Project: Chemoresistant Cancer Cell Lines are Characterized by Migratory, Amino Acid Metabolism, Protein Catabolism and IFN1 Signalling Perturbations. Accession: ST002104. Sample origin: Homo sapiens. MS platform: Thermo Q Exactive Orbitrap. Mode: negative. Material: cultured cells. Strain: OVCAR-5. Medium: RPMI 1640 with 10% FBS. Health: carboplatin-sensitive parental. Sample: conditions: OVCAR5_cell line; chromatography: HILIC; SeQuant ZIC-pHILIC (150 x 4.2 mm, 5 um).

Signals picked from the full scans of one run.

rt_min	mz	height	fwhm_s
16.08	767.741	1.7e6	15
16.08	586.820	1.7e6	20
16.08	270.900	1.1e6	14
16.08	692.783	9.7e5	24
16.08	796.723	8.3e5	4
16.08	450.346	6.5e5	12
16.08	366.375	6.4e5	17
16.10	659.762	2.1e6	14
16.10	966.662	2.1e6	20
16.10	776.715	1.8e6	6
16.10	438.867	1.8e6	12
16.10	743.736	1.5e6	15
16.10	522.847	1.3e6	18
16.10	324.384	1.2e6	17
16.10	712.743	1.2e6	13
16.10	606.828	9.9e5	12
16.10	514.330	9.2e5	17
16.10	241.942	9.1e5	13
16.10	324.885	9.0e5	14
16.10	168.961	8.9e5	60
16.10	307.913	7.6e5	8
16.10	589.294	7.1e5	15
16.10	323.902	6.7e5	24
16.10	265.912	5.7e5	15
16.12	372.856	2.3e6	14
16.12	326.873	2.0e6	6
16.12	584.793	1.9e6	10
16.12	617.771	1.4e6	12
16.12	419.357	1.4e6	19
16.12	591.796	1.4e6	6
16.12	624.768	1.3e6	5
16.12	699.783	1.2e6	8
16.12	582.778	1.1e6	12
16.12	392.854	9.6e5	16
16.12	732.752	8.8e5	17
16.12	472.339	8.0e5	16
16.12	448.336	6.5e5	9
16.12	490.327	6.4e5	6
16.12	699.731	6.3e5	6
16.12	408.366	5.6e5	7
